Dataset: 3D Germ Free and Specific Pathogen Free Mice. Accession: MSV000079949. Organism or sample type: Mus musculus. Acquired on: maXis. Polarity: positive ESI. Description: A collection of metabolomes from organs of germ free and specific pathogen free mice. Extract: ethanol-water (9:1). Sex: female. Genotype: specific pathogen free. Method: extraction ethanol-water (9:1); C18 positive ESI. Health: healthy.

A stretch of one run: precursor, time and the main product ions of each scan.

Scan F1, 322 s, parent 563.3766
(563.3751, 1000)
(289.9643, 134)
(181.0465, 129)
(420.7764, 119)
(432.4900, 110)
(208.1370, 107)
(214.0981, 107)
(82.9514, 103)
(351.0319, 100)
(373.2223, 100)

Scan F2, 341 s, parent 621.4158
(621.4191, 1000)
(196.9720, 141)
(184.0813, 131)
(258.2555, 123)
(325.0837, 122)
(257.8340, 118)
(179.0567, 115)
(435.0360, 115)
(360.0270, 111)
(131.0072, 109)

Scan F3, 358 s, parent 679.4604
(679.4608, 1000)
(423.9831, 177)
(412.1156, 170)
(111.0731, 166)
(321.0570, 155)
(382.8377, 148)
(200.1145, 142)
(120.0859, 137)
(229.0829, 133)
(133.0386, 128)

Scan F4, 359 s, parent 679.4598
(679.4567, 1000)
(184.0812, 98)
(505.1117, 88)
(466.9575, 87)
(468.9785, 84)
(225.9108, 83)
(367.1754, 83)
(425.0519, 77)
(120.0846, 75)
(133.9756, 75)

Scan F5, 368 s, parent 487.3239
(487.3202, 1000)
(371.2319, 210)
(132.0159, 202)
(177.0886, 185)
(109.1148, 180)
(295.1696, 180)
(350.0717, 180)
(301.0108, 174)
(445.2784, 174)
(196.0943, 166)

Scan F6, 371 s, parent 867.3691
(453.1673, 1000)
(454.1688, 565)
(455.1650, 323)
(702.9202, 96)
(430.8711, 92)
(820.4661, 92)
(86.1070, 83)
(558.3165, 81)
(611.2765, 78)
(452.2053, 76)

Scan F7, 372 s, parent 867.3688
(453.1657, 1000)
(454.1681, 247)
(455.1703, 136)
(437.1954, 59)
(388.9998, 53)
(316.6628, 48)
(367.2060, 46)
(438.1982, 44)
(365.2051, 41)
(124.9977, 40)

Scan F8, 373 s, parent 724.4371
(437.1925, 1000)
(438.1970, 344)
(266.0826, 164)
(618.5023, 145)
(439.1977, 130)
(373.1761, 126)
(151.0137, 120)
(329.1678, 120)
(259.1890, 118)
(625.5472, 118)

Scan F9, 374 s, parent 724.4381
(437.1916, 1000)
(438.2002, 231)
(354.2347, 175)
(335.2209, 152)
(228.1454, 143)
(649.1431, 138)
(394.1925, 136)
(221.0202, 131)
(241.1427, 131)
(140.0761, 127)

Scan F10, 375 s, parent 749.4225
(437.1911, 1000)
(438.1904, 366)
(118.0072, 186)
(391.1360, 140)
(195.0659, 138)
(625.9457, 136)
(336.2165, 111)
(215.0212, 109)
(231.1396, 109)
(555.4648, 109)

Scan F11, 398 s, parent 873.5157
(595.3290, 1000)
(596.3326, 495)
(353.1557, 304)
(539.2676, 163)
(376.1853, 161)
(422.9118, 154)
(597.3324, 150)
(513.9742, 128)
(539.3591, 128)
(255.9926, 126)

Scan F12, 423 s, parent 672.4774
(376.2458, 1000)
(377.2478, 390)
(322.2744, 325)
(184.0769, 209)
(341.2065, 150)
(371.2318, 137)
(568.1903, 135)
(319.2858, 131)
(301.2142, 129)
(465.1468, 127)

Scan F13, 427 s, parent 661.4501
(661.4487, 1000)
(184.0814, 143)
(655.7743, 143)
(393.2650, 129)
(351.1996, 125)
(520.1440, 118)
(525.3023, 118)
(401.1611, 113)
(365.1256, 111)
(659.3986, 111)

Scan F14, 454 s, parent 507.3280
(507.3281, 1000)
(347.2101, 146)
(301.1527, 137)
(379.8181, 137)
(133.0984, 133)
(130.0796, 127)
(366.1671, 127)
(488.2211, 127)
(104.1117, 125)
(323.2729, 125)

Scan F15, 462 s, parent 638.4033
(184.0764, 1000)
(638.4058, 377)
(125.0059, 176)
(86.1034, 126)
(140.0573, 114)
(109.1066, 108)
(335.1821, 106)
(343.2252, 101)
(164.9309, 99)
(563.5284, 99)

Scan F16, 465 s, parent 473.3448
(473.3427, 1000)
(111.0859, 100)
(132.0458, 79)
(108.1062, 77)
(174.1361, 75)
(229.1044, 74)
(278.7961, 71)
(234.2052, 68)
(471.2208, 68)
(293.2778, 64)

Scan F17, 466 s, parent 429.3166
(429.3160, 1000)
(324.3269, 221)
(343.2213, 217)
(167.8357, 175)
(235.1305, 145)
(185.0535, 137)
(184.0777, 135)
(149.1170, 133)
(236.1436, 128)
(371.1707, 126)

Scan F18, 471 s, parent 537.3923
(537.3923, 1000)
(184.0758, 190)
(277.1255, 125)
(164.9488, 123)
(382.4455, 122)
(283.2611, 112)
(479.2632, 107)
(209.8700, 101)
(418.3500, 101)
(513.1905, 101)

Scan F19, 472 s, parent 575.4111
(575.4138, 1000)
(274.0731, 190)
(297.2390, 170)
(301.1421, 170)
(180.1384, 168)
(295.1835, 163)
(199.8870, 155)
(89.0664, 153)
(449.3315, 140)
(383.2195, 138)

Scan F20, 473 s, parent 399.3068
(399.3041, 1000)
(98.9927, 171)
(341.2838, 171)
(256.9925, 165)
(231.0642, 160)
(335.2916, 160)
(313.1993, 155)
(184.0762, 147)
(296.2906, 147)
(175.0448, 141)

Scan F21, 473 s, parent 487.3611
(487.3598, 1000)
(343.2328, 89)
(127.0239, 78)
(137.1325, 77)
(291.1982, 77)
(485.3403, 72)
(194.1704, 70)
(149.0274, 69)
(178.0902, 65)
(399.2409, 65)

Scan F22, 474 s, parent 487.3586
(487.3590, 1000)
(427.2029, 141)
(165.0944, 106)
(465.8937, 105)
(230.2792, 103)
(273.9614, 102)
(137.0626, 100)
(245.1536, 95)
(229.0411, 92)
(322.1769, 92)

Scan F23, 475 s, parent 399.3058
(399.3060, 1000)
(111.0879, 200)
(189.1319, 113)
(214.0750, 111)
(109.1046, 104)
(138.1445, 104)
(283.1274, 100)
(311.3024, 96)
(71.8887, 90)
(98.9926, 89)

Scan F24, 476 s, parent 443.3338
(443.3343, 1000)
(226.1427, 70)
(185.0913, 68)
(89.0701, 63)
(121.0800, 62)
(137.1415, 62)
(277.1783, 60)
(95.0963, 55)
(312.1619, 55)
(348.2783, 54)

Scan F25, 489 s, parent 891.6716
(537.3942, 1000)
(538.3972, 380)
(539.3936, 104)
(377.2661, 77)
(540.3931, 49)
(374.2406, 26)
(540.1670, 25)
(181.9516, 24)
(337.2740, 23)
(358.2866, 23)

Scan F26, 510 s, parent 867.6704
(537.3945, 1000)
(538.3970, 423)
(539.3967, 149)
(540.3938, 39)
(184.0815, 30)
(353.2658, 21)
(206.8928, 20)
(213.1916, 20)
(807.5696, 20)
(423.9098, 19)

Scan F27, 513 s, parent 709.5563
(379.2818, 1000)
(353.2655, 873)
(354.2707, 340)
(380.2875, 164)
(378.3138, 76)
(380.3344, 60)
(355.2708, 52)
(352.2884, 50)
(381.2885, 50)
(353.3170, 48)

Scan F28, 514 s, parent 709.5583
(353.2664, 1000)
(379.2811, 609)
(354.2714, 225)
(380.2851, 128)
(184.0795, 76)
(354.3040, 71)
(355.2624, 70)
(382.2901, 68)
(409.2843, 54)
(350.2712, 53)

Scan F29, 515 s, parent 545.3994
(545.4007, 1000)
(543.3206, 101)
(149.0685, 84)
(309.0444, 84)
(483.2971, 83)
(327.0799, 77)
(230.0862, 73)
(99.0500, 72)
(340.1755, 72)
(334.3275, 71)

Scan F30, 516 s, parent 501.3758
(501.3759, 1000)
(193.1688, 74)
(340.1973, 71)
(412.2774, 65)
(199.0027, 64)
(458.0874, 62)
(157.0152, 61)
(239.0513, 61)
(242.0819, 58)
(249.1942, 58)

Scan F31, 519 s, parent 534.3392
(534.3398, 1000)
(422.2137, 291)
(423.2188, 201)
(143.0199, 181)
(222.1124, 161)
(478.2862, 121)
(367.1605, 72)
(203.1102, 68)
(204.1189, 68)
(443.3176, 66)

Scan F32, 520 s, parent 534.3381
(534.3385, 1000)
(143.0217, 360)
(422.2169, 260)
(369.2081, 216)
(139.0780, 159)
(423.2056, 118)
(478.2885, 118)
(277.1847, 115)
(363.1693, 107)
(531.4019, 107)

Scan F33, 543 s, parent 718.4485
(718.4489, 1000)
(546.3067, 170)
(335.2144, 136)
(658.4294, 120)
(322.1692, 118)
(716.5454, 96)
(716.4284, 88)
(163.9061, 74)
(598.4022, 72)
(606.3341, 72)

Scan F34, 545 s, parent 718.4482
(718.4486, 1000)
(184.0774, 147)
(659.4304, 137)
(658.4244, 135)
(434.1858, 112)
(546.3076, 94)
(353.1786, 92)
(334.1600, 88)
(716.4495, 88)
(288.1630, 80)

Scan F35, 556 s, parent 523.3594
(523.3558, 1000)
(162.9142, 191)
(242.2892, 154)
(211.0997, 145)
(381.3192, 141)
(521.3495, 123)
(206.0575, 120)
(150.0943, 115)
(247.2119, 111)
(344.2017, 111)

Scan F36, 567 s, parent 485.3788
(485.3789, 1000)
(133.9803, 181)
(483.2091, 151)
(95.0924, 145)
(477.8451, 136)
(235.1792, 124)
(265.1497, 124)
(111.0522, 109)
(377.1959, 109)
(435.2101, 109)

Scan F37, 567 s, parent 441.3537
(441.3521, 1000)
(227.1225, 157)
(157.0226, 155)
(93.0797, 153)
(228.0251, 151)
(251.2189, 148)
(345.6782, 144)
(314.1740, 142)
(439.2836, 139)
(189.1699, 137)

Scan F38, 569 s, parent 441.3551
(441.3569, 1000)
(423.3417, 148)
(202.1418, 135)
(352.6805, 132)
(97.1073, 118)
(383.2705, 111)
(251.2383, 107)
(302.1850, 107)
(437.5031, 104)
(149.1317, 102)

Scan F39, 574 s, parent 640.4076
(640.4078, 1000)
(87.0519, 689)
(211.0975, 332)
(203.1328, 323)
(261.1677, 257)
(237.1163, 233)
(637.3891, 225)
(313.2768, 207)
(637.8036, 207)
(258.1634, 202)

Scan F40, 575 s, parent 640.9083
(638.3977, 1000)
(637.3924, 910)
(87.0556, 814)
(640.9142, 746)
(211.0979, 582)
(283.2813, 446)
(171.8458, 441)
(639.3784, 441)
(200.1250, 430)
(397.2296, 430)

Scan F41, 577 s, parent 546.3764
(546.3751, 1000)
(434.2484, 467)
(376.1915, 279)
(183.0670, 265)
(377.1857, 234)
(544.3492, 232)
(436.2479, 160)
(184.0680, 150)
(387.3436, 135)
(544.4312, 135)

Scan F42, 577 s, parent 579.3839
(579.3862, 1000)
(577.3721, 424)
(533.1818, 128)
(535.3872, 111)
(301.1386, 109)
(329.1682, 109)
(176.0718, 107)
(254.1989, 107)
(446.8027, 107)
(577.2500, 102)

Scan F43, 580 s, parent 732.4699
(732.4662, 1000)
(673.4508, 190)
(306.1705, 178)
(672.4477, 175)
(730.4463, 166)
(184.0743, 133)
(728.9779, 104)
(729.5502, 104)
(125.0733, 102)
(676.4332, 101)

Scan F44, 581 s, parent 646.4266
(646.4286, 1000)
(280.1512, 338)
(234.1525, 302)
(586.4044, 232)
(262.1423, 181)
(241.1091, 175)
(474.2812, 169)
(306.1682, 157)
(477.2451, 156)
(235.1548, 147)

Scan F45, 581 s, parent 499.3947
(499.3936, 1000)
(171.0208, 114)
(279.0283, 113)
(95.0925, 108)
(128.9577, 100)
(87.0540, 98)
(90.9862, 96)
(497.3291, 95)
(123.1205, 91)
(402.1893, 91)

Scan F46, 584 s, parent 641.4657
(280.1540, 1000)
(477.3189, 638)
(234.1517, 419)
(278.1405, 365)
(262.1451, 354)
(639.4340, 325)
(472.2696, 290)
(216.1360, 249)
(207.1385, 221)
(281.1471, 214)

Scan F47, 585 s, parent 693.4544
(693.4529, 1000)
(505.3527, 517)
(691.5259, 358)
(690.4786, 305)
(691.4489, 296)
(211.0961, 219)
(125.1045, 162)
(390.2400, 159)
(352.1800, 157)
(691.3567, 157)

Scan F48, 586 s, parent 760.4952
(184.0777, 1000)
(760.4927, 839)
(758.0153, 523)
(757.5161, 348)
(758.5624, 324)
(758.4897, 257)
(185.0806, 245)
(485.2215, 173)
(394.2437, 170)
(450.3896, 158)

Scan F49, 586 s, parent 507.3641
(507.3647, 1000)
(195.1059, 171)
(385.2103, 140)
(472.7705, 132)
(109.0713, 130)
(295.1868, 123)
(125.1022, 119)
(370.0763, 119)
(459.3901, 119)
(282.0678, 117)

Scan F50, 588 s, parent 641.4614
(477.3185, 1000)
(298.1675, 997)
(280.1561, 753)
(234.1497, 677)
(639.4332, 610)
(260.1357, 575)
(262.1440, 492)
(584.3904, 401)
(278.1431, 347)
(281.1562, 269)

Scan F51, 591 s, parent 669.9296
(258.1628, 1000)
(669.9344, 910)
(132.1095, 852)
(667.5083, 754)
(107.9759, 689)
(137.0670, 639)
(216.1446, 623)
(496.8098, 606)
(139.0756, 598)
(336.1379, 598)

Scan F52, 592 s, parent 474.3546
(474.3539, 1000)
(362.2292, 296)
(153.0587, 127)
(472.3394, 116)
(250.1069, 76)
(365.2013, 68)
(232.0965, 64)
(363.2286, 61)
(213.1015, 57)
(471.3318, 50)

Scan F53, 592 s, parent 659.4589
(659.4589, 1000)
(599.4363, 251)
(547.3331, 205)
(577.4530, 166)
(417.2639, 160)
(551.3231, 119)
(495.2581, 96)
(334.1249, 82)
(353.2085, 82)
(487.3102, 81)

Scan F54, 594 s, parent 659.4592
(659.4589, 1000)
(495.2607, 516)
(599.4426, 459)
(607.3830, 233)
(577.4550, 210)
(465.3358, 193)
(418.2850, 160)
(353.2071, 158)
(578.4478, 141)
(381.2748, 135)

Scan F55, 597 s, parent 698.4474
(698.4470, 1000)
(413.2631, 430)
(87.0532, 243)
(200.1235, 197)
(305.2434, 195)
(203.1314, 170)
(414.2711, 144)
(307.2262, 141)
(261.1720, 137)
(283.0903, 122)

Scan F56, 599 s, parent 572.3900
(572.3908, 1000)
(460.2641, 335)
(461.2973, 299)
(248.1286, 266)
(512.3724, 260)
(266.1375, 225)
(348.1421, 216)
(202.1236, 214)
(513.3702, 204)
(267.1382, 197)

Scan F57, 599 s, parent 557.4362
(557.4372, 1000)
(498.3541, 251)
(500.3734, 119)
(121.0756, 113)
(386.2185, 104)
(387.1354, 102)
(360.1396, 101)
(179.1442, 97)
(189.1642, 97)
(254.1698, 96)

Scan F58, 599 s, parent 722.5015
(685.4330, 1000)
(663.4440, 136)
(686.4387, 135)
(607.3903, 126)
(551.3295, 107)
(685.5109, 96)
(552.3323, 79)
(477.3231, 65)
(495.2701, 56)
(608.3928, 52)

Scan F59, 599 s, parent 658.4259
(658.4263, 1000)
(551.3231, 407)
(607.3882, 263)
(656.4579, 168)
(376.2192, 160)
(215.1460, 154)
(107.9757, 144)
(486.2939, 142)
(655.4714, 138)
(485.2687, 130)

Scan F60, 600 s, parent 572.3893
(572.3899, 1000)
(461.2951, 358)
(248.1263, 299)
(288.1153, 215)
(400.2434, 165)
(512.3705, 156)
(266.1396, 140)
(460.2643, 138)
(248.0902, 114)
(247.1022, 113)

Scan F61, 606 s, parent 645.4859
(645.4874, 1000)
(281.1359, 212)
(184.8967, 134)
(187.9772, 121)
(229.1431, 119)
(205.1255, 118)
(115.1188, 116)
(172.1063, 109)
(87.0558, 108)
(147.1236, 108)

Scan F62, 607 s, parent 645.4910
(645.4899, 1000)
(263.1341, 123)
(87.0514, 92)
(108.1082, 71)
(195.0992, 69)
(527.3913, 69)
(311.2603, 62)
(315.0769, 60)
(642.7827, 60)
(423.3863, 58)

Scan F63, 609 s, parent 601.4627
(601.4620, 1000)
(146.9188, 92)
(132.1073, 84)
(376.3357, 80)
(369.3501, 77)
(85.0772, 76)
(435.1358, 75)
(95.0944, 74)
(276.1667, 71)
(421.3598, 71)

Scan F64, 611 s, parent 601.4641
(601.4648, 1000)
(421.2511, 188)
(314.3434, 127)
(270.8903, 123)
(333.1508, 122)
(366.2775, 120)
(540.4169, 120)
(477.2547, 118)
(163.1133, 114)
(217.1395, 114)

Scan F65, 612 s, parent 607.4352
(322.1647, 1000)
(304.1526, 365)
(276.1640, 271)
(434.2920, 256)
(607.4392, 221)
(323.1689, 218)
(546.4147, 185)
(388.2843, 138)
(376.2432, 124)
(547.4138, 118)

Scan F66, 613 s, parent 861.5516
(471.2356, 1000)
(415.1767, 951)
(527.3010, 914)
(563.2332, 309)
(861.5540, 277)
(472.2403, 268)
(581.2394, 243)
(416.1760, 232)
(731.4137, 204)
(528.3033, 199)

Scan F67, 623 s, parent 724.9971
(685.4340, 1000)
(686.4378, 512)
(87.0535, 260)
(724.9952, 214)
(137.1114, 149)
(326.1386, 140)
(200.1317, 134)
(531.3337, 134)
(258.1600, 129)
(146.1008, 127)

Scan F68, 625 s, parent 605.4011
(603.4175, 1000)
(605.4001, 824)
(602.4347, 525)
(225.0809, 290)
(490.3127, 290)
(603.4951, 215)
(547.3921, 180)
(493.2818, 167)
(587.5186, 167)
(433.3131, 164)

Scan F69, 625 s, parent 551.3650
(549.3640, 1000)
(158.9689, 954)
(512.3799, 829)
(441.3109, 818)
(325.1878, 738)
(227.1077, 716)
(371.1669, 704)
(216.1506, 693)
(384.1849, 693)
(381.3149, 670)

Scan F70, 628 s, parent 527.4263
(527.4252, 1000)
(284.8250, 115)
(507.3431, 112)
(525.6431, 110)
(146.9185, 107)
(270.2424, 104)
(283.2571, 104)
(464.1307, 101)
(302.2428, 94)
(343.3718, 94)

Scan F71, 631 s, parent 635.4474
(635.4504, 1000)
(633.4302, 605)
(523.3297, 427)
(409.1814, 250)
(284.8253, 151)
(209.1160, 147)
(295.1696, 141)
(391.1749, 137)
(411.1922, 125)
(464.5083, 125)

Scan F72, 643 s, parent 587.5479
(587.5443, 1000)
(585.4606, 314)
(180.0636, 144)
(173.8946, 138)
(216.9256, 134)
(99.0875, 126)
(137.0984, 124)
(534.4075, 124)
(123.0476, 122)
(163.9214, 120)

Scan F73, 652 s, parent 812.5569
(87.0524, 1000)
(229.1425, 916)
(812.5630, 664)
(261.1703, 659)
(200.1259, 622)
(185.1212, 369)
(258.1697, 332)
(377.2541, 323)
(163.0853, 308)
(345.7302, 308)

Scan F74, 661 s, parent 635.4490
(635.4497, 1000)
(633.4346, 302)
(524.3187, 190)
(523.3217, 161)
(310.3144, 146)
(522.3100, 136)
(362.0446, 133)
(335.1970, 120)
(280.9177, 109)
(466.2373, 106)

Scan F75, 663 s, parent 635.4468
(635.4490, 1000)
(521.3091, 295)
(633.4310, 242)
(523.3145, 152)
(327.2303, 126)
(522.3158, 109)
(577.3335, 107)
(488.8532, 106)
(174.9603, 96)
(261.9259, 92)

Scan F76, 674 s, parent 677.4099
(677.4118, 1000)
(631.4006, 170)
(675.5135, 163)
(641.4417, 161)
(335.2180, 123)
(388.2394, 123)
(336.2050, 121)
(456.1319, 121)
(663.4598, 121)
(675.4526, 119)

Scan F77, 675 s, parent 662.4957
(662.4963, 1000)
(550.3774, 269)
(659.6129, 162)
(200.1315, 155)
(422.9649, 151)
(271.1029, 146)
(162.0513, 144)
(429.2222, 141)
(124.0573, 137)
(313.1989, 137)

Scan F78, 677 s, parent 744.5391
(744.5369, 1000)
(742.5219, 385)
(158.9668, 336)
(87.0486, 333)
(91.9539, 245)
(397.0084, 235)
(335.1973, 202)
(587.4092, 199)
(702.4109, 187)
(574.9927, 177)

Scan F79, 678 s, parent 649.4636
(649.4660, 1000)
(647.4438, 429)
(537.3406, 159)
(535.3303, 153)
(477.3144, 149)
(213.0800, 141)
(647.5369, 88)
(212.0991, 81)
(196.0751, 78)
(399.2647, 78)

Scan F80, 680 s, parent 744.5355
(744.5377, 1000)
(742.5281, 326)
(404.7961, 221)
(261.1686, 219)
(288.1325, 188)
(496.3138, 179)
(124.1015, 176)
(258.1628, 160)
(234.1987, 155)
(674.0158, 155)

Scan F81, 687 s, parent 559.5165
(559.5186, 1000)
(557.5180, 211)
(557.4750, 169)
(455.9759, 167)
(330.8425, 157)
(205.0489, 139)
(283.1810, 139)
(188.1083, 135)
(423.7507, 135)
(553.2421, 135)

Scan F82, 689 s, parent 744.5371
(744.5340, 1000)
(684.5102, 265)
(742.5208, 229)
(269.1038, 171)
(308.1475, 150)
(327.0116, 145)
(384.7387, 136)
(186.1314, 133)
(489.3641, 124)
(357.0502, 117)

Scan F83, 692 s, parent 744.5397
(744.5377, 1000)
(251.0920, 249)
(742.5244, 207)
(308.1479, 139)
(325.2245, 75)
(632.4034, 74)
(157.1127, 71)
(635.3690, 71)
(682.5002, 71)
(315.3457, 69)

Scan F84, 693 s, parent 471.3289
(471.3301, 1000)
(135.1220, 183)
(413.2880, 172)
(469.3869, 172)
(175.8823, 167)
(213.1109, 163)
(197.0786, 161)
(109.1131, 156)
(425.3362, 154)
(162.0545, 152)

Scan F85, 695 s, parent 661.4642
(658.4978, 1000)
(661.4667, 598)
(659.4997, 593)
(549.3354, 311)
(225.0781, 231)
(297.2055, 183)
(364.2566, 183)
(377.1938, 181)
(158.9716, 177)
(199.0814, 167)

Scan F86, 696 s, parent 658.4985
(658.4993, 1000)
(656.4783, 499)
(546.3732, 186)
(225.0794, 180)
(544.3535, 151)
(226.9531, 107)
(655.5350, 92)
(549.3465, 82)
(284.8147, 77)
(432.2294, 75)

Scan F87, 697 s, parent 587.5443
(587.5438, 1000)
(585.5184, 192)
(216.9252, 161)
(303.1487, 152)
(391.8901, 145)
(160.0455, 140)
(175.9553, 138)
(349.1975, 134)
(366.2309, 134)
(314.0290, 131)

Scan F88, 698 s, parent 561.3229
(559.5139, 1000)
(561.3242, 644)
(559.3769, 453)
(366.0180, 241)
(90.9834, 162)
(185.9005, 149)
(226.9463, 149)
(322.0083, 149)
(515.3218, 149)
(431.1840, 147)

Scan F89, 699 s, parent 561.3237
(559.5179, 1000)
(561.3196, 727)
(559.3768, 633)
(559.4385, 289)
(516.3265, 279)
(282.2913, 195)
(189.0550, 193)
(309.3374, 177)
(415.7999, 172)
(283.2874, 167)

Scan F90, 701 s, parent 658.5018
(658.5013, 1000)
(546.3819, 110)
(656.5128, 71)
(655.4930, 58)
(225.0848, 56)
(434.2449, 55)
(547.3791, 50)
(648.4708, 42)
(239.9100, 42)
(151.0800, 41)

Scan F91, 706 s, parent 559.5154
(559.5168, 1000)
(226.9501, 326)
(515.3210, 300)
(173.0229, 238)
(298.1312, 238)
(515.4019, 238)
(190.0240, 227)
(133.0915, 223)
(250.9419, 220)
(296.9037, 220)

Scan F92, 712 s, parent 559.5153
(559.5162, 1000)
(226.9591, 214)
(216.9260, 192)
(557.4964, 160)
(157.1300, 127)
(557.4413, 127)
(87.0541, 125)
(298.9903, 125)
(268.8269, 123)
(158.9754, 119)

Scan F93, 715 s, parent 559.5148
(559.5095, 1000)
(557.5383, 244)
(352.9075, 205)
(405.7884, 196)
(493.2205, 190)
(124.0948, 181)
(421.1717, 178)
(159.1117, 175)
(557.4618, 175)
(499.3562, 172)

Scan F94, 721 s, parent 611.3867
(608.4167, 1000)
(609.4225, 752)
(107.9718, 230)
(255.1347, 172)
(443.2257, 172)
(125.0823, 167)
(80.9596, 148)
(203.1319, 146)
(274.0632, 146)
(87.0529, 137)

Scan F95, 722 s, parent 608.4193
(608.4182, 1000)
(606.3869, 84)
(475.7408, 78)
(106.9602, 76)
(308.1994, 75)
(200.8664, 74)
(310.3283, 74)
(206.0463, 73)
(356.2132, 73)
(206.2033, 71)

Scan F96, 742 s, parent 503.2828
(503.2830, 1000)
(458.2875, 264)
(349.9826, 194)
(501.3469, 189)
(55.9583, 176)
(283.0938, 171)
(289.8731, 171)
(268.1589, 155)
(252.8759, 152)
(135.0085, 147)

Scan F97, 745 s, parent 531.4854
(531.4859, 1000)
(260.9593, 135)
(331.1444, 131)
(277.2153, 122)
(90.9845, 118)
(184.8917, 118)
(175.0344, 116)
(161.0259, 114)
(273.1529, 111)
(239.0763, 109)

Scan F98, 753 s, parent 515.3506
(515.3530, 1000)
(257.2680, 181)
(469.3539, 177)
(90.9824, 148)
(91.0014, 144)
(99.0520, 140)
(320.8690, 136)
(427.2645, 136)
(256.2663, 134)
(217.0869, 132)

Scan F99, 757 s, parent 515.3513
(515.3558, 1000)
(163.0016, 190)
(313.0318, 161)
(395.1995, 147)
(90.9919, 145)
(124.1038, 140)
(319.1155, 140)
(161.0180, 138)
(369.0140, 138)
(389.2275, 138)

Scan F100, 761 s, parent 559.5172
(559.5153, 1000)
(557.4796, 577)
(557.3795, 483)
(158.9665, 459)
(287.1618, 412)
(557.4384, 406)
(310.8430, 400)
(327.0006, 388)
(395.1956, 388)
(557.5081, 382)
